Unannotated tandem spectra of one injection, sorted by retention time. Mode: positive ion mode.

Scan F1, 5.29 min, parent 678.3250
m/e | Height
--- | ---
325.1284 | 999
183.1488 | 625
211.1441 | 537
353.1230 | 404
326.2104 | 274
258.0503 | 248
326.1336 | 167
116.0707 | 138
450.1757 | 96
184.1508 | 84
212.1464 | 83
354.1242 | 79
229.1551 | 62
451.1846 | 52
240.0422 | 48
353.1783 | 45
327.2110 | 44
563.2599 | 42
564.2690 | 38
431.1791 | 35
355.1231 | 31
173.1297 | 31
418.2344 | 31
540.6683 | 29
241.1039 | 28
352.8655 | 27
326.0920 | 27
259.0598 | 26
198.0928 | 25
90.0109 | 25
453.0579 | 25
426.1170 | 24
469.6920 | 24
673.8157 | 24
173.0904 | 24
174.0882 | 24

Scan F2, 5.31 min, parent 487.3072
m/e | Height
--- | ---
284.2694 | 999
409.3167 | 416
120.0822 | 257
410.3172 | 154
285.2722 | 152
325.2992 | 102
211.1452 | 92
233.1630 | 85
86.0965 | 84
196.1571 | 81
283.2919 | 74
182.1588 | 72
282.2946 | 72
408.3316 | 70
205.1643 | 68
216.0966 | 68
308.2676 | 68
391.3089 | 61
286.2810 | 59
239.1409 | 57
176.1080 | 57
427.3303 | 56
249.1240 | 56
145.0609 | 54
170.0497 | 50
229.0992 | 50
104.0589 | 48
168.1648 | 47
263.2480 | 47
392.3044 | 45
130.0870 | 45
326.2849 | 45
470.3673 | 45
411.3352 | 44
212.0851 | 44
217.0958 | 44

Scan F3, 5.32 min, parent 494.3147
m/e | Height
--- | ---
284.2694 | 999
409.3162 | 298
120.0804 | 293
391.3068 | 163
285.2734 | 157
282.2898 | 153
308.2694 | 117
200.1032 | 115
462.7826 | 107
191.1649 | 104
233.1686 | 103
211.1463 | 100
491.2930 | 98
410.3224 | 96
170.1878 | 86
231.1130 | 86
427.3299 | 85
195.0742 | 84
286.2739 | 75
249.1216 | 72
171.1015 | 71
101.0715 | 69
129.1035 | 68
256.2411 | 68
84.0488 | 65
173.0987 | 65
172.1087 | 63
186.1237 | 62
201.0849 | 62
261.7054 | 60
182.1644 | 59
145.0750 | 58
205.1600 | 58
152.1058 | 56
155.0803 | 54
326.1694 | 54

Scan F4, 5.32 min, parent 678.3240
m/e | Height
--- | ---
325.1276 | 999
183.1504 | 797
353.1206 | 779
211.1449 | 535
258.0525 | 337
326.2101 | 332
450.1774 | 195
326.1334 | 160
240.0364 | 143
116.0732 | 128
184.1500 | 110
325.1706 | 105
212.1479 | 91
259.0569 | 86
563.2586 | 82
636.3736 | 80
355.1311 | 79
535.2737 | 79
451.1743 | 77
168.9545 | 75
229.1562 | 74
531.2700 | 69
257.0646 | 69
84.0553 | 66
354.1309 | 66
161.8454 | 64
506.3122 | 61
141.1136 | 60
469.8813 | 59
230.1172 | 58
391.6651 | 58
305.1935 | 57
474.2564 | 55
467.9615 | 54
159.0891 | 53
442.9643 | 53

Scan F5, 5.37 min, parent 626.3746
m/e | Height
--- | ---
294.2421 | 999
144.0669 | 982
126.0555 | 944
372.2715 | 903
354.2646 | 626
623.0358 | 521
534.3224 | 500
306.2461 | 351
373.2768 | 326
84.0446 | 307
295.2453 | 285
145.0694 | 256
145.0496 | 247
138.0546 | 233
355.2708 | 198
97.0368 | 153
307.2811 | 153
96.0483 | 150
183.1523 | 146
430.6844 | 135
245.1271 | 132
116.0752 | 131
256.2395 | 129
85.0314 | 126
274.1048 | 126
565.2071 | 126
109.0308 | 124
139.0524 | 124
389.7052 | 120
165.0988 | 118
85.0487 | 116
96.0126 | 115
624.0363 | 115
485.2155 | 113
521.8027 | 113
146.1907 | 112

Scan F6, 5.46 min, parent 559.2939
m/e | Height
--- | ---
324.1962 | 999
143.0826 | 753
144.0811 | 481
188.0700 | 464
298.2731 | 410
205.0997 | 394
191.0862 | 364
130.0641 | 348
217.0965 | 314
200.0670 | 262
87.0578 | 251
299.2724 | 241
263.1381 | 238
341.2233 | 233
232.0938 | 228
201.0721 | 190
467.7987 | 178
189.0750 | 172
251.2381 | 163
267.1907 | 160
130.0867 | 153
360.1786 | 150
86.0987 | 148
109.1008 | 141
104.0550 | 136
184.1124 | 134
384.1691 | 134
199.1070 | 133
253.1053 | 133
385.2054 | 129
218.9957 | 124
290.1732 | 122
325.1931 | 122
363.1825 | 122
396.0485 | 122
197.1305 | 121

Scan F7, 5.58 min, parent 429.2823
m/e | Height
--- | ---
429.2817 | 999
387.2356 | 119
133.0656 | 45
388.2370 | 42
106.0720 | 39
172.0953 | 36
222.1189 | 33
367.1454 | 33
224.0666 | 32
223.7542 | 29
237.0928 | 29
172.1163 | 28
253.7950 | 27
281.1526 | 27
226.2110 | 26
260.1583 | 26
105.0681 | 26
251.1671 | 26
322.6502 | 25
323.6614 | 25
317.1714 | 25
122.0107 | 24
157.0913 | 24
211.1454 | 24
280.8960 | 24
121.1099 | 24
125.0751 | 24
155.0674 | 24
185.1049 | 24
248.2834 | 24
102.0511 | 23
123.1220 | 23
214.1222 | 23
223.1035 | 23
235.1684 | 23
253.0829 | 23

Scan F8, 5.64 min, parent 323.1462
m/e | Height
--- | ---
323.1460 | 999
251.1281 | 470
154.0876 | 199
211.0992 | 172
256.2393 | 149
97.9682 | 141
86.0591 | 131
127.0391 | 121
260.0132 | 121
112.0417 | 120
146.0752 | 120
261.0344 | 120
276.1431 | 118
151.0394 | 117
175.1074 | 115
278.1874 | 112
303.1275 | 112
267.1396 | 110
179.1790 | 108
245.1176 | 107
287.0999 | 107
121.9338 | 104
227.0909 | 104
299.1078 | 104
108.1044 | 102
143.0757 | 102
193.0798 | 102
272.1008 | 102
178.9503 | 100
263.1035 | 100
271.1082 | 100
273.1773 | 100
98.0607 | 99
221.1098 | 99
124.9929 | 97
193.1028 | 97

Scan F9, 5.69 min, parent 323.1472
m/e | Height
--- | ---
323.1455 | 999
251.1265 | 634
245.9899 | 188
278.0201 | 138
299.0913 | 136
163.1235 | 122
81.0734 | 110
85.0753 | 106
232.1422 | 103
255.0126 | 99
232.9091 | 97
142.1096 | 94
198.0286 | 93
238.0059 | 93
112.0869 | 90
186.0446 | 90
264.1170 | 90
183.0822 | 89
196.0920 | 89
263.1068 | 89
194.0713 | 86
213.1461 | 85
245.1270 | 85
192.0298 | 83
272.1074 | 83
219.8791 | 82
197.0850 | 81
302.7885 | 81
267.1852 | 79
309.0605 | 79
141.0264 | 78
145.0201 | 78
253.1748 | 78
277.0812 | 78
317.0087 | 78
163.0262 | 77

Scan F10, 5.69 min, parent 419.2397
m/e | Height
--- | ---
419.2427 | 999
144.0631 | 162
149.0234 | 151
178.1349 | 126
122.0744 | 118
340.9226 | 116
281.0927 | 111
146.9872 | 109
164.0786 | 109
208.1084 | 106
229.0663 | 105
218.2286 | 104
273.1774 | 104
319.1784 | 101
115.0899 | 99
232.9850 | 99
100.0391 | 98
253.0668 | 98
355.1895 | 98
125.0196 | 95
300.0690 | 92
363.1690 | 92
152.0574 | 91
98.9743 | 90
256.2775 | 90
135.0272 | 88
153.1107 | 88
205.9926 | 88
221.0922 | 88
223.0888 | 88
283.1309 | 88
367.1404 | 88
370.7218 | 88
393.1382 | 88
84.9617 | 87
267.1819 | 87

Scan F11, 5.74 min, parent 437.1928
m/e | Height
--- | ---
437.1964 | 999
129.1011 | 576
211.1437 | 517
235.1333 | 418
255.1174 | 391
351.7131 | 391
225.1093 | 382
239.1585 | 351
107.0941 | 346
172.1086 | 342
97.0634 | 333
158.0811 | 333
247.1905 | 333
53.0324 | 328
361.8918 | 328
386.1032 | 328
183.1462 | 324
226.1955 | 324
363.0556 | 324
153.1255 | 315
172.9546 | 315
174.0123 | 315
111.0613 | 310
316.1281 | 306
357.1992 | 306
282.9622 | 301
102.0572 | 297
115.0838 | 297
184.0869 | 297
213.0214 | 297
181.0786 | 292
186.1070 | 292
206.0040 | 292
113.9880 | 288
156.1114 | 288
233.1367 | 288

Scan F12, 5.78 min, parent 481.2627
m/e | Height
--- | ---
481.2608 | 999
144.0651 | 228
126.0575 | 175
320.2589 | 142
120.0816 | 132
201.0973 | 129
368.2824 | 114
321.2653 | 109
84.0517 | 104
174.9760 | 100
154.9982 | 94
158.0934 | 94
96.0477 | 93
86.9076 | 90
315.2875 | 88
67.9052 | 81
357.7254 | 80
129.1068 | 79
141.1267 | 79
227.1569 | 79
432.6997 | 78
229.1957 | 77
448.1761 | 77
185.0753 | 76
403.1024 | 76
156.0269 | 74
280.1970 | 74
308.2554 | 74
356.3132 | 74
165.0083 | 73
232.0545 | 73
376.1881 | 73
479.2495 | 73
335.9894 | 72
371.1621 | 72
383.7010 | 72

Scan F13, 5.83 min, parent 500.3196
m/e | Height
--- | ---
500.3181 | 999
101.0716 | 91
159.0925 | 72
251.1206 | 72
115.0836 | 67
301.1752 | 60
319.0081 | 59
363.9671 | 58
225.1183 | 56
254.1436 | 55
317.1610 | 55
400.1711 | 54
315.1464 | 53
86.1015 | 51
241.0764 | 51
283.0224 | 51
175.0523 | 50
223.0384 | 50
310.9646 | 50
249.1677 | 50
258.0532 | 50
431.2455 | 49
174.0648 | 48
183.1161 | 48
359.9509 | 48
323.0683 | 47
129.1032 | 46
215.1462 | 46
246.1240 | 46
438.2916 | 46
346.9982 | 46
479.2497 | 46
93.0710 | 44
186.0420 | 44
188.1056 | 44
283.1964 | 44

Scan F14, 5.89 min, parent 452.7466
m/e | Height
--- | ---
256.2351 | 999
188.1084 | 794
451.2143 | 729
159.0928 | 669
435.2203 | 621
249.1071 | 572
194.1928 | 556
381.2847 | 497
257.2364 | 453
288.1648 | 443
183.0743 | 437
127.0594 | 432
229.1326 | 426
353.0826 | 426
360.2376 | 426
201.0093 | 421
147.0355 | 410
227.0672 | 399
111.0425 | 394
423.2910 | 394
158.0819 | 389
160.1055 | 389
180.1020 | 389
139.0881 | 383
144.0881 | 383
241.1783 | 383
207.1326 | 378
211.1081 | 378
299.1003 | 378
98.0963 | 373
172.0227 | 373
130.0643 | 367
173.0959 | 367
185.1565 | 367
422.1712 | 367
79.9978 | 362

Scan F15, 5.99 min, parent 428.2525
m/e | Height
--- | ---
428.2527 | 999
368.2292 | 449
262.1906 | 242
119.0853 | 204
287.1674 | 184
338.2016 | 163
218.1526 | 151
86.0629 | 142
228.1140 | 142
191.1387 | 140
147.0839 | 139
223.0832 | 139
120.0807 | 133
180.0638 | 133
375.9150 | 133
260.1717 | 132
138.0843 | 130
153.8325 | 130
333.0632 | 128
389.2035 | 128
154.0838 | 126
323.1795 | 125
223.1456 | 123
227.1003 | 123
184.0925 | 121
162.0887 | 119
205.1038 | 119
227.9489 | 118
270.1473 | 118
110.0686 | 116
186.1833 | 116
236.1255 | 116
356.6852 | 116
140.0698 | 114
212.1320 | 114
223.0238 | 114

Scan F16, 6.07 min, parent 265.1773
m/e | Height
--- | ---
167.0608 | 999
185.0694 | 794
140.0494 | 316
186.0739 | 225
144.0954 | 173
159.1288 | 166
116.0025 | 162
118.9201 | 158
93.0731 | 148
263.2365 | 148
101.0629 | 146
105.0002 | 139
169.0532 | 137
217.0589 | 135
194.1404 | 133
263.0833 | 133
110.0707 | 131
136.9344 | 131
149.1038 | 131
250.1543 | 129
153.9139 | 127
249.1932 | 126
154.9465 | 124
134.0982 | 122
139.8911 | 122
211.0737 | 122
166.0524 | 120
224.0860 | 120
119.0192 | 118
130.0661 | 118
179.1049 | 118
212.9811 | 118
135.0899 | 116
168.0678 | 116
231.1926 | 116
128.0608 | 114

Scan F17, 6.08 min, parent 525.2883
m/e | Height
--- | ---
525.2886 | 999
266.1291 | 142
172.0958 | 128
274.9912 | 79
254.0980 | 77
297.8665 | 73
115.0901 | 71
146.8863 | 70
402.7349 | 70
170.0161 | 69
242.1922 | 69
353.6797 | 69
229.2112 | 68
249.0534 | 68
330.1205 | 68
158.0849 | 66
189.1624 | 66
366.0374 | 66
197.1404 | 65
338.1395 | 65
148.0256 | 64
156.0719 | 64
229.0306 | 64
267.1317 | 64
119.0886 | 63
139.0085 | 63
215.1099 | 63
220.0800 | 62
288.0916 | 62
294.1728 | 62
407.0066 | 62
451.1866 | 62
84.0792 | 61
110.9775 | 61
144.0859 | 61
187.0876 | 61

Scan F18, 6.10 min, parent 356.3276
m/e | Height
--- | ---
356.3268 | 999
296.2942 | 206
297.2995 | 115
279.2631 | 93
314.3030 | 72
315.3514 | 54
310.0981 | 52
321.2871 | 52
136.9258 | 52
338.3103 | 49
48.0510 | 47
111.9241 | 46
133.0672 | 45
111.0677 | 45
158.0023 | 44
338.2381 | 42
121.1017 | 42
182.9373 | 41
313.1702 | 41
234.1671 | 41
110.0707 | 40
135.1198 | 40
81.0692 | 40
236.0018 | 40
111.1154 | 39
259.2363 | 39
114.9409 | 38
97.0635 | 37
169.0454 | 37
285.1698 | 37
136.0804 | 36
139.1122 | 36
282.1113 | 36
165.1628 | 36
210.9899 | 36
229.0726 | 36

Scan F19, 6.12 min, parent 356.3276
m/e | Height
--- | ---
356.3275 | 999
314.3033 | 146
296.2957 | 143
297.3059 | 105
149.1402 | 95
311.1053 | 84
95.0884 | 80
278.2809 | 77
279.2658 | 76
116.0903 | 68
101.9510 | 62
125.1354 | 62
159.9800 | 57
227.1094 | 57
309.0611 | 55
322.2847 | 55
255.0670 | 54
163.0265 | 54
261.1859 | 54
351.8104 | 53
140.0793 | 52
156.0098 | 52
161.0251 | 52
254.1345 | 52
177.1285 | 51
316.1640 | 51
100.0731 | 51
316.0862 | 51
211.0275 | 50
323.2189 | 50
325.0405 | 50
126.0667 | 49
233.0825 | 49
282.1774 | 49
338.3098 | 49
98.0236 | 48

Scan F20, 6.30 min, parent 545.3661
m/e | Height
--- | ---
545.3669 | 999
503.3203 | 67
323.1587 | 66
120.0821 | 43
335.1570 | 39
267.1153 | 38
285.0992 | 33
363.1492 | 33
137.0772 | 32
317.1415 | 31
354.1666 | 30
95.0821 | 29
86.0980 | 28
353.1641 | 26
504.3151 | 26
353.2083 | 25
280.1078 | 25
543.4885 | 25
111.0427 | 24
133.0863 | 24
343.2045 | 24
371.2281 | 23
384.2121 | 23
499.5470 | 23
247.1339 | 23
392.4341 | 22
353.7259 | 22
376.6518 | 22
281.1401 | 22
379.1094 | 21
166.0378 | 21
179.1077 | 20
229.0879 | 20
487.1494 | 20
520.2928 | 20
186.1140 | 20

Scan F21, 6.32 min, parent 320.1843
m/e | Height
--- | ---
317.1411 | 999
297.1013 | 405
279.0898 | 404
245.1250 | 297
293.1057 | 269
281.1431 | 242
263.1305 | 240
261.0797 | 229
291.1308 | 206
255.1019 | 204
277.1094 | 198
299.1504 | 196
278.0210 | 189
273.1318 | 177
318.1447 | 173
280.0968 | 168
275.0894 | 163
243.0433 | 159
283.1154 | 155
260.0149 | 152
274.0738 | 149
300.1352 | 148
275.1463 | 145
185.0190 | 140
273.1426 | 138
225.0818 | 137
274.1646 | 134
95.0860 | 127
198.9720 | 122
277.0711 | 122
309.1698 | 122
153.1800 | 121
259.1043 | 118
99.0493 | 116
218.1117 | 116
291.1778 | 115

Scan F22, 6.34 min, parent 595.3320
m/e | Height
--- | ---
335.1532 | 999
353.1633 | 823
317.1418 | 423
354.1655 | 226
595.3265 | 220
336.1559 | 169
539.2714 | 116
323.1566 | 109
173.0936 | 64
335.2323 | 60
337.1572 | 59
318.1452 | 57
279.0853 | 45
358.1665 | 43
330.1743 | 40
540.6194 | 38
301.1789 | 37
423.1284 | 35
541.2719 | 33
193.1338 | 32
324.1601 | 32
541.6089 | 31
285.1876 | 30
299.0550 | 30
154.0892 | 30
218.9404 | 30
540.2466 | 30
253.2230 | 29
331.1163 | 29
336.3183 | 29
352.8951 | 29
487.1672 | 29
534.3932 | 29
229.1512 | 28
321.1783 | 28
355.1682 | 28

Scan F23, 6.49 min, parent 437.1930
m/e | Height
--- | ---
437.1893 | 999
135.0827 | 224
172.0984 | 224
197.0484 | 185
385.0503 | 185
255.1180 | 177
267.1566 | 172
338.1580 | 162
247.1641 | 160
183.0649 | 158
206.9728 | 155
130.0827 | 153
81.0700 | 151
180.0907 | 151
119.1473 | 149
183.1123 | 149
149.1354 | 147
359.8121 | 147
91.0552 | 145
211.1478 | 145
224.2339 | 145
251.1584 | 145
119.0865 | 143
129.0221 | 143
227.1215 | 140
293.2396 | 140
309.0954 | 140
142.0649 | 138
124.0084 | 136
222.1492 | 136
308.1185 | 136
193.0011 | 132
240.1364 | 132
305.1216 | 132
171.0337 | 130
244.0737 | 130

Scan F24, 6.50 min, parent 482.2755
m/e | Height
--- | ---
198.1527 | 999
254.1022 | 783
86.0950 | 749
172.1028 | 632
243.1369 | 480
463.2750 | 455
211.1161 | 446
256.2408 | 446
294.9133 | 446
381.2887 | 431
172.9576 | 421
285.1069 | 406
101.0726 | 397
197.1532 | 382
261.1154 | 372
158.0829 | 362
82.0574 | 357
148.0886 | 357
268.1745 | 357
294.1219 | 357
190.0192 | 348
184.1050 | 343
186.1168 | 343
99.0259 | 338
130.0634 | 338
339.3470 | 338
345.0502 | 338
480.2072 | 333
188.1092 | 328
170.1588 | 323
214.1665 | 323
246.1277 | 323
314.1774 | 323
252.1328 | 318
285.0800 | 318
169.0921 | 313

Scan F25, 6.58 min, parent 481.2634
m/e | Height
--- | ---
481.2623 | 999
339.2901 | 183
479.2693 | 170
172.0976 | 166
159.0930 | 158
246.1204 | 94
254.0972 | 92
191.1469 | 91
136.0758 | 90
340.3013 | 82
228.9652 | 79
331.1288 | 79
143.0854 | 78
163.1559 | 78
86.0993 | 76
112.1198 | 76
86.0629 | 71
111.1180 | 70
292.1681 | 68
155.1197 | 67
446.1129 | 67
188.8563 | 66
218.0880 | 66
313.1368 | 66
381.2793 | 66
96.0907 | 65
102.0976 | 65
149.1290 | 65
231.0657 | 65
365.2619 | 65
176.9988 | 64
198.1492 | 64
355.2247 | 64
101.0707 | 63
154.0545 | 63
174.0939 | 63

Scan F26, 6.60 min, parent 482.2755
m/e | Height
--- | ---
159.0911 | 999
172.0981 | 956
101.0698 | 927
254.1047 | 913
145.0587 | 848
256.2446 | 748
169.1334 | 733
215.1402 | 712
229.1190 | 683
243.1398 | 618
480.2560 | 611
202.0352 | 596
140.0393 | 589
339.2958 | 589
473.0207 | 589
427.3666 | 582
107.0881 | 568
101.1098 | 546
254.1885 | 546
197.1256 | 539
329.1911 | 525
317.7035 | 517
341.2978 | 517
124.0859 | 510
257.2177 | 489
280.2042 | 489
414.2855 | 489
165.1042 | 482
207.1044 | 482
141.1262 | 474
317.1121 | 474
321.1211 | 474
160.1184 | 467
198.1648 | 467
244.1296 | 467
313.1365 | 467

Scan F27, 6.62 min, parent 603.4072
m/e | Height
--- | ---
603.4094 | 999
97.1066 | 42
494.1280 | 33
451.0600 | 31
389.6979 | 31
167.1050 | 30
348.8563 | 30
333.1286 | 29
203.0904 | 29
363.1718 | 29
568.1038 | 29
47.0682 | 28
289.1419 | 28
213.0972 | 27
318.9802 | 27
463.5101 | 27
449.1833 | 27
173.1301 | 26
337.0001 | 26
344.0723 | 26
461.2533 | 26
345.0612 | 26
493.1078 | 26
549.5386 | 26
600.3058 | 26
227.1004 | 25
193.1087 | 25
365.2072 | 25
401.2834 | 25
506.2869 | 25
184.9837 | 24
178.0530 | 24
209.0714 | 24
349.2203 | 24
429.2054 | 24
341.2125 | 24

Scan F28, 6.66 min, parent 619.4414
m/e | Height
--- | ---
619.4393 | 999
540.0043 | 265
477.9867 | 136
125.9930 | 83
475.9985 | 79
558.0112 | 79
172.0985 | 77
455.9903 | 70
167.0151 | 67
415.9718 | 64
323.1915 | 47
293.1668 | 46
86.0611 | 45
289.9445 | 44
290.9269 | 44
81.0467 | 42
98.9745 | 41
336.9781 | 41
352.9373 | 41
543.7988 | 41
413.9801 | 40
587.1219 | 40
157.0145 | 40
472.0742 | 40
367.0383 | 39
353.9586 | 39
396.8605 | 39
529.2814 | 39
230.8875 | 38
271.9276 | 38
492.0357 | 37
457.5508 | 36
498.1260 | 36
600.5541 | 36
154.0940 | 35
333.9418 | 35

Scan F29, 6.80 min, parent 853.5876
m/e | Height
--- | ---
853.5875 | 999
629.8692 | 57
359.1227 | 55
373.2956 | 55
177.0494 | 54
596.8633 | 54
355.9091 | 52
579.3889 | 52
289.1591 | 50
234.0945 | 49
278.1453 | 49
380.9348 | 49
685.2648 | 49
151.0399 | 46
562.2730 | 46
170.0915 | 45
204.0351 | 44
498.2420 | 44
506.1489 | 44
130.0799 | 43
216.9655 | 43
611.2607 | 43
701.7330 | 43
78.9772 | 43
193.1035 | 43
226.9539 | 43
239.0720 | 43
263.1819 | 43
300.2594 | 43
357.0463 | 43
461.3051 | 42
106.1461 | 41
563.4237 | 41
837.4205 | 41
187.1450 | 40
209.1336 | 40

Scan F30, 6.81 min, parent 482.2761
m/e | Height
--- | ---
482.2692 | 999
172.0988 | 498
111.0867 | 321
173.1371 | 294
120.0835 | 274
147.1130 | 267
317.0841 | 261
144.0754 | 247
239.0935 | 247
242.0811 | 237
246.1060 | 237
365.1447 | 237
192.0635 | 234
201.1347 | 234
378.2298 | 234
381.2890 | 234
290.1808 | 231
365.3651 | 231
266.1726 | 227
169.1103 | 224
293.1513 | 224
295.2481 | 220
195.1030 | 217
408.2111 | 217
198.0920 | 214
245.1247 | 214
299.8256 | 214
346.3145 | 214
159.0982 | 211
240.0873 | 211
101.0699 | 207
168.0109 | 207
183.0021 | 207
256.2430 | 207
275.1465 | 207
333.2052 | 207

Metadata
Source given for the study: environmental samples
Instrument: maXis
Study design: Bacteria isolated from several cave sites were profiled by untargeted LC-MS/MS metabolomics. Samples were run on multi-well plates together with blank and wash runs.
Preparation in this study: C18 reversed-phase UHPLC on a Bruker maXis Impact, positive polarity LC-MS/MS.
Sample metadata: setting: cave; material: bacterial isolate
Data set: Cave Bacteria Metabolic Profiling
MassIVE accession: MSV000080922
